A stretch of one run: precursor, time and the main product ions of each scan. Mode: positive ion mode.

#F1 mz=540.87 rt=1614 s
strong (> 33 %): 414.97, 429.04, 444.69, 494.73, 495.84, 497.07, 522.54, 523.36, 524.15, 540.93.

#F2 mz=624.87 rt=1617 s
strong (> 33 %): 360.02, 521.00, 539.26, 543.46, 546.29, 549.05, 579.03, 584.46, 592.60, 606.33.

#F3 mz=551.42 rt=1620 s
strong (> 33 %): 295.10, 321.32, 366.12, 367.10, 493.21. medium (8–33 %): 185.10, 449.90, 507.69, 532.79, 551.32.

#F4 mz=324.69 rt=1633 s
strong (> 33 %): 194.18, 210.91, 267.50, 269.36, 278.19, 279.89, 297.22, 306.15, 307.21, 324.63.

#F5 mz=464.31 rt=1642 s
strong (> 33 %): 339.17. medium (8–33 %): 199.09, 215.22, 229.06, 243.04, 321.11, 328.04, 354.02, 382.20. weak (≤ 8 %): 446.46.

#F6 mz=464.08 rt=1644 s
strong (> 33 %): 321.25, 339.16. medium (8–33 %): 215.24, 229.14, 243.16, 327.90, 354.07, 381.99. weak (≤ 8 %): 211.06, 225.14.

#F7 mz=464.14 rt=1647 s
strong (> 33 %): 339.18. medium (8–33 %): 229.02, 257.06, 301.84, 321.24, 354.06, 367.97, 382.09. weak (≤ 8 %): 210.62, 239.17.

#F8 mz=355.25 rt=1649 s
strong (> 33 %): 213.09, 222.96, 227.10, 241.12, 319.05, 337.12. medium (8–33 %): 209.05, 258.99, 284.85, 295.21.

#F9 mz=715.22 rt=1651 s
strong (> 33 %): 400.26, 503.41, 514.86, 542.12, 582.10, 642.45, 657.16, 667.04, 698.39, 715.21.

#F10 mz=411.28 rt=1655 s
strong (> 33 %): 226.99, 238.13, 307.22, 325.15, 341.26, 353.04, 382.91, 392.07, 393.04, 394.08.

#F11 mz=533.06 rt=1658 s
strong (> 33 %): 317.19, 365.23, 387.32, 434.21, 436.86, 479.22, 505.25, 509.70, 514.06, 515.22.

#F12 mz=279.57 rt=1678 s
strong (> 33 %): 149.17, 186.93, 204.67, 222.54, 250.50, 273.45. medium (8–33 %): 95.01, 216.27, 221.03, 261.84.

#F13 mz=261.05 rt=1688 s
strong (> 33 %): 120.06, 219.16, 232.92, 243.01. medium (8–33 %): 85.95, 174.66, 237.72, 242.01, 254.95, 261.12.

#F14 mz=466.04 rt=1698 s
strong (> 33 %): 355.12, 373.15. medium (8–33 %): 412.17, 429.71, 430.32, 447.43, 448.06, 456.82. weak (≤ 8 %): 319.15, 437.42.

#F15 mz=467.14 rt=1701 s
strong (> 33 %): 342.26, 355.23, 379.01, 422.81, 424.10, 430.49, 431.27, 448.01, 449.23, 467.35.

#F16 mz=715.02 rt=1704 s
strong (> 33 %): 559.24, 601.02, 616.43, 637.02, 673.05, 696.11, 697.14, 713.49, 715.32. medium (8–33 %): 432.14.

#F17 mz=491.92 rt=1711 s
strong (> 33 %): 455.33, 460.22, 474.48, 492.19. medium (8–33 %): 358.06, 380.89, 420.65, 422.78, 460.88, 473.05.

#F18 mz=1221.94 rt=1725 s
strong (> 33 %): 1089.95. medium (8–33 %): 778.10, 878.09, 890.03, 978.09, 989.94, 1069.73, 1221.91. weak (≤ 8 %): 747.09, 878.97.

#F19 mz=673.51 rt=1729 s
strong (> 33 %): 398.04, 518.41, 561.06, 656.35, 673.34. medium (8–33 %): 554.48, 610.17, 645.09, 655.16, 665.15.

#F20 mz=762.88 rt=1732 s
strong (> 33 %): 343.16, 457.29, 558.88, 562.22, 678.30, 686.75, 701.93, 705.41, 718.20, 745.11.

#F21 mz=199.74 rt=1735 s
strong (> 33 %): 143.02, 158.88, 175.82, 176.73, 180.86, 185.28, 199.57. medium (8–33 %): 101.66, 156.85, 181.97.

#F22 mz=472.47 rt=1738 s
strong (> 33 %): 209.97, 214.37, 404.98, 413.11, 430.10, 454.42, 455.54. medium (8–33 %): 186.71, 238.96, 285.95.

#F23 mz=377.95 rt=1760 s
strong (> 33 %): 358.91, 378.10. medium (8–33 %): 202.19, 203.96, 313.26, 317.16, 318.98, 349.98, 354.71, 360.13.

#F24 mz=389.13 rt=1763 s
strong (> 33 %): 335.12, 353.10, 371.08. medium (8–33 %): 317.19. weak (≤ 8 %): 252.88, 271.02.

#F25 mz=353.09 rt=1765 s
strong (> 33 %): 271.04, 317.18, 335.14. medium (8–33 %): 235.16, 252.99, 284.98. weak (≤ 8 %): 225.16, 242.95, 244.96, 296.90.

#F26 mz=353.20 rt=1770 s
strong (> 33 %): 271.04, 317.21, 335.14. medium (8–33 %): 235.12, 245.10, 253.02. weak (≤ 8 %): 243.10, 285.11.

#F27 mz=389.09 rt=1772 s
strong (> 33 %): 335.10, 353.15, 371.13. medium (8–33 %): 270.95, 317.27.

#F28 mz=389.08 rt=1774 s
strong (> 33 %): 335.16, 353.15, 371.09. medium (8–33 %): 271.03, 317.14, 352.51. weak (≤ 8 %): 244.95, 253.02, 334.56.

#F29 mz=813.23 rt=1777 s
strong (> 33 %): 666.45, 744.22, 784.55, 794.77, 813.27. medium (8–33 %): 426.44, 545.94, 616.20, 737.43, 793.37.

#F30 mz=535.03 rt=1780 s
strong (> 33 %): 517.07. medium (8–33 %): 415.14, 419.11, 447.10, 452.14, 454.70, 489.72, 493.00, 524.51, 530.10.

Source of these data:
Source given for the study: lichen-associated bacterial communities
MS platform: Ion trap LC/MS Thermo
Preparation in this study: Bacterial extracts analysed by LC-MS on a Thermo ion trap instrument in positive ionisation mode.
Sample: method: positive mode, ion trap LC-MS
Dataset: lichen-associated bacterial communities extracts positive mode
Accession: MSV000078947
